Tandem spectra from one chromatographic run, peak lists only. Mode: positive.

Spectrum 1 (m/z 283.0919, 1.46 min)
strong (>30%): 130.9729 148.9853 166.9977 191.0004
medium (5-30%): 84.0427 98.9419 110.0402 112.9602 116.9565 131.9762 209.0121
weak (<5%): 70.0261 100.9579 129.0747 130.0357

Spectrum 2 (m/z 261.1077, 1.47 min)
strong (>30%): 107.0169 136.0476 154.0480
medium (5-30%): 70.0269 91.0192 98.0266 98.9417 108.0203 113.0395 116.9550 119.0186 120.0502 137.0499 147.0170 153.0393 155.0556 170.0432 188.0840 261.1072
weak (<5%): 86.0247 130.9729 146.0327 148.9858 156.0571 170.0729 197.1068 233.1113

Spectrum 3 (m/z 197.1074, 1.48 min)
strong (>30%): 70.0259 124.0824 154.0478 197.1067
medium (5-30%): 71.0315 72.0416 98.0261 98.9406 100.0428 107.0156 111.9949 116.9588 124.9884 125.0411 126.0471 132.9298 137.0428 141.1116 150.9426 153.0397 155.0513 169.1105
weak (<5%): 91.0200 98.0485 109.0422 130.9743 134.9705 136.0489 141.0005 146.0270 146.9943 180.0819

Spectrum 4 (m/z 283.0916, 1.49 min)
strong (>30%): 130.9728 148.9857 166.9988 191.0007 209.0132
medium (5-30%): 98.9428 112.9590 116.9549
weak (<5%): 70.0272 84.0456 100.9594 110.0398 118.9695 131.9769 159.0636 164.9592 168.0011

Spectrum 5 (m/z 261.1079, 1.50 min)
strong (>30%): 107.0167 136.0477 154.0476
medium (5-30%): 70.0266 91.0194 98.0262 98.9418 108.0203 113.0393 116.9555 119.0186 120.0504 137.0493 147.0179 155.0562 170.0431 188.0854 233.1105 261.1074
weak (<5%): 114.0240 130.9721 134.9675 148.9865 153.0392 156.0576 188.0493

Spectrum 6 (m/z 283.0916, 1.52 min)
strong (>30%): 130.9725 148.9852 166.9988 191.0006
medium (5-30%): 70.0269 98.9412 110.0389 112.9583 116.9549 129.0736 134.9668 209.0120
weak (<5%): 91.0191 118.9699 131.9767 136.0478 149.9915 155.0549

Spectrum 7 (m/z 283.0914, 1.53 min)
strong (>30%): 130.9728 148.9850 166.9987 191.0019
medium (5-30%): 70.0271 98.9414 100.9571 110.0402 112.9606 116.9560 131.9779 209.0142
weak (<5%): 84.0465 120.0515 134.9682 136.0517 223.0343

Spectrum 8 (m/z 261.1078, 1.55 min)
strong (>30%): 107.0169 136.0475 154.0479
medium (5-30%): 70.0264 91.0193 98.0262 98.9422 108.0204 113.0395 116.9548 119.0190 120.0505 137.0512 147.0181 153.0409 155.0558 170.0429 188.0852 261.1074
weak (<5%): 86.0247 130.9728 146.0325 148.9873 170.0724 233.1119

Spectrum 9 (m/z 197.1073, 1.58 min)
strong (>30%): 70.0265 124.0822 154.0478 169.1097 197.1069
medium (5-30%): 72.0423 98.0262 98.9418 100.0427 107.0171 111.9947 125.0857 137.0430 141.1115 153.0410 155.0519 180.0783
weak (<5%): 71.0301 116.9555 124.9888 125.0397 126.0486 132.9282 150.9429 152.0816

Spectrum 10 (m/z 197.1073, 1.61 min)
strong (>30%): 70.0266 124.0823 154.0481 169.1090 197.1068
medium (5-30%): 72.0421 98.0268 100.0427 111.9954 126.0498 137.0432 141.1107 153.0401 155.0528
weak (<5%): 98.9423 107.0160 125.0857 150.9421 152.0815 170.1126 180.0793

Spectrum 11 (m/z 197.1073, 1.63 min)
strong (>30%): 70.0263 124.0824 154.0480 169.1094 197.1071
medium (5-30%): 72.0423 98.0267 100.0430 111.9955 137.0430 141.1115 153.0394 155.0519
weak (<5%): 98.9418 125.0419 125.0854 132.9296 152.0812 170.1124 180.0786

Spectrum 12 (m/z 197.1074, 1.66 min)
strong (>30%): 70.0265 124.0824 154.0477 197.1074
medium (5-30%): 72.0421 98.0260 98.9418 100.0425 111.9953 137.0432 141.1107 153.0402 155.0511 169.1091 180.0795
weak (<5%): 107.0167 116.9552 125.0862 126.0496 152.0818

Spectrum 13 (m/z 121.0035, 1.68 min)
strong (>30%): 105.0371
medium (5-30%): 79.0163 103.0217
weak (<5%): 76.9998 105.0116 106.0405

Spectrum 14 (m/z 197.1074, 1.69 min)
strong (>30%): 70.0265 124.0821 154.0479 169.1088
medium (5-30%): 72.0420 98.0262 98.9418 100.0425 137.0436 141.1113 153.0399 155.0513 197.1068
weak (<5%): 111.9957 124.9900 125.0862 126.0491 127.0576 150.9433 152.0816 180.0779

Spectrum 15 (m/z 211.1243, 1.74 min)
strong (>30%): 70.0263 92.9858 98.0265 138.1001 154.0479 211.1236
medium (5-30%): 83.9790 86.0605 104.9800 110.0275 111.9963 114.0591 116.9803 122.9942 124.0810 126.0502 130.9727 134.9945 137.0402 139.1023 148.9853 153.0387 155.0514 155.1283 166.0980 167.0006 168.0568 183.1260 194.0967 197.1064
weak (<5%): 84.0444 98.9420 98.9687 100.0427 127.0575 161.0152

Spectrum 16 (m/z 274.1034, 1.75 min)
strong (>30%): 130.0361
medium (5-30%): 118.0355 131.0401 132.0516 144.0537 146.0338 158.0582 170.0370 188.0481
weak (<5%): 103.0199 159.0661

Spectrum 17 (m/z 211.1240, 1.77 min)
strong (>30%): 70.0266 92.9861 98.0263 130.9725 138.0999 154.0471 183.1262 197.1067 211.1235
medium (5-30%): 72.0064 83.9801 86.0617 86.9404 98.9392 104.9789 111.9967 112.9607 114.0614 116.9833 121.0044 122.9931 124.0820 126.0504 127.0577 132.9795 134.9940 137.0435 139.1032 140.1154 148.9866 153.0397 155.0536 155.1283 166.0962 168.0549 194.0942

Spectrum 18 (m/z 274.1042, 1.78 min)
strong (>30%): 130.0363
medium (5-30%): 118.0355 131.0401 132.0532 144.0536 146.0327 170.0362 188.0488
weak (<5%): 120.0498 147.0364 158.0590 159.0659

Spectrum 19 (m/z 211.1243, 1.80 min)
strong (>30%): 70.0264 92.9856 98.0266 138.0995 154.0480 211.1233
medium (5-30%): 72.0054 72.0428 83.9790 86.0617 98.9408 104.9801 111.9958 112.9595 114.0606 116.9845 121.0042 122.9940 124.0833 125.0405 127.0582 130.9735 134.9947 137.0442 148.9858 153.0400 155.0501 155.1278 164.9599 166.1003 167.0001 168.0550 169.1113 183.1252 194.0950 197.1077

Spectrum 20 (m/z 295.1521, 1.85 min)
strong (>30%): 136.0478
medium (5-30%): 91.0194 119.0185 137.0504
weak (<5%): 84.0456 98.9419 110.0396 129.0771 130.0368 130.9732 148.9849 197.1096 231.0959

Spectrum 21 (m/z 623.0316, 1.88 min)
strong (>30%): 477.9852 540.0038 558.0153 623.0316
medium (5-30%): 289.9301 331.9433 351.9507 393.9633 413.9696 415.9657 455.9822 457.9781 475.9902 541.0061
weak (<5%): 125.9621 269.9220 287.9344 290.9140 291.9243 311.9342 329.9462 333.9396 353.9461 373.9562 391.9683 395.9581 478.9840

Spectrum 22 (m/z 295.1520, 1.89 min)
strong (>30%): 136.0476
medium (5-30%): 91.0191 119.0189 137.0503
weak (<5%): 231.0917

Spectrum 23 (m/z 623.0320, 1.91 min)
strong (>30%): 477.9847 540.0037 558.0150 623.0317
medium (5-30%): 289.9292 290.9145 331.9433 351.9500 353.9467 393.9632 413.9698 415.9663 455.9820 457.9781 475.9891 541.0068
weak (<5%): 125.9621 269.9218 287.9342 291.9251 329.9480 333.9388 373.9554 395.9586 478.9834 559.0165

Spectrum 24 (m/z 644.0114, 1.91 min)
strong (>30%): 644.0115
medium (5-30%): 127.0581 156.0483 286.1277 459.2402 474.1972 622.0200

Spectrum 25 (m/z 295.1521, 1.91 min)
strong (>30%): 136.0476
medium (5-30%): 91.0190 119.0186
weak (<5%): 137.0496 231.0937

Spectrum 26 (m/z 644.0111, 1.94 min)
strong (>30%): 644.0097
medium (5-30%): 155.0564 226.1385 286.1191 319.0830 474.1981 622.0276 642.3204

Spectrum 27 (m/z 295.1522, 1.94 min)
strong (>30%): 136.0476
medium (5-30%): 91.0191 119.0194 137.0517
weak (<5%): 107.0184

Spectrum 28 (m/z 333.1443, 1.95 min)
strong (>30%): 146.0333 188.0485
medium (5-30%): 101.0380 132.0513 144.0536 159.0663 187.1221 189.0511 205.0760
weak (<5%): 86.0607 118.0349 130.0354 147.0358 197.1061

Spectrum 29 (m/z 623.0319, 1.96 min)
strong (>30%): 477.9849 540.0035 558.0147 623.0317
medium (5-30%): 289.9290 331.9424 351.9512 353.9471 393.9630 413.9697 415.9660 455.9824 457.9787 475.9890 541.0062
weak (<5%): 125.9626 269.9227 287.9341 290.9141 291.9247 329.9465 333.9392 373.9539 395.9591 478.9827

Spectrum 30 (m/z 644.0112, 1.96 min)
strong (>30%): 644.0088
medium (5-30%): 127.0557 143.0860 155.0578 189.0662 285.1405 286.1267 287.1257 333.0411 467.1576 474.1970 622.0336

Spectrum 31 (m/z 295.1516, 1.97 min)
strong (>30%): 136.0477
medium (5-30%): 91.0196 119.0186 137.0514

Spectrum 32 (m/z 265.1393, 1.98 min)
strong (>30%): 72.0428 120.0503
medium (5-30%): 70.0271 91.0208 92.9869 116.9537 121.0552 130.0361 130.9723 134.9959 136.0474 146.0695 148.9850 150.9425 152.9804 162.9919 166.0616 175.0241 192.0796 211.1230
weak (<5%): 112.0557 118.0400 158.0369 164.9619

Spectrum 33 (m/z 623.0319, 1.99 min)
strong (>30%): 477.9849 540.0039 558.0156 623.0317
medium (5-30%): 289.9292 331.9430 351.9507 393.9638 413.9699 415.9656 455.9819 457.9791 475.9893 541.0076
weak (<5%): 269.9225 287.9340 290.9147 291.9259 311.9357 329.9485 333.9399 352.9357 353.9454 373.9565 395.9587 478.9853

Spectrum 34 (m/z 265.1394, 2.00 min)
strong (>30%): 120.0503
medium (5-30%): 72.0427 86.0606 110.0400 111.9969 130.9728 146.0687 147.0718 148.9856 166.0607
weak (<5%): 70.0271 81.0341 84.0444 91.0168 92.9849 112.9611 116.0392 121.0518 129.0730 130.0375 132.9284 150.9444 162.9968 164.9579 166.9986 181.0075

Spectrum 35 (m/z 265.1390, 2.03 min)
strong (>30%): 72.0427 120.0510
medium (5-30%): 92.9871 103.0217 111.9970 130.9733 146.0695 148.9867 164.9588 181.0052 211.1241
weak (<5%): 70.0255 84.0455 86.0604 98.9402 104.0162 107.0171 121.0528 144.9293 147.0718 162.9938 166.0620 175.0633 181.0700 197.1035 203.0604

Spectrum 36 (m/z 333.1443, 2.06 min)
strong (>30%): 146.0334 188.0480
medium (5-30%): 101.0373 118.0352 132.0518 144.0534 147.0342 159.0668 170.0366 187.1222 189.0525 205.0758
weak (<5%): 70.0265 86.0617 130.0356 160.0700

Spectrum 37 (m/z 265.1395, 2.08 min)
strong (>30%): 72.0427 120.0509
medium (5-30%): 70.0263 84.0449 103.0213 111.9981 121.0528 130.9733 131.0224 132.9316 146.0689 148.9854 166.0610
weak (<5%): 91.0188 92.9864 98.9404 107.0174 116.0387 149.0337 150.9398 159.0663 164.9621 166.9993 175.0578 175.9528 206.9729

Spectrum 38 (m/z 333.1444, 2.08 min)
strong (>30%): 146.0335 188.0490
medium (5-30%): 86.0614 101.0378 118.0348 132.0519 142.0953 144.0541 147.0356 159.0656 170.0348 187.1215 189.0526 205.0762
weak (<5%): 70.0250 120.0497

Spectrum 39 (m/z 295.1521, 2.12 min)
strong (>30%): 136.0474
medium (5-30%): 91.0194 119.0189 137.0508

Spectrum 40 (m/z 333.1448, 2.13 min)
strong (>30%): 146.0334 188.0486
medium (5-30%): 101.0378 132.0519 144.0535 159.0664 170.0369 189.0536 205.0774
weak (<5%): 118.0348 187.1222

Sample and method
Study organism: Skin microbe isolates
Mass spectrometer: impact HD
Setting: human skin isolate
Material: culture extract of skin isolate
Medium: TSB
Extract: SPE HLB, 100% MeOH elution
Project: Human Skin Microbiome Isolates
Accession: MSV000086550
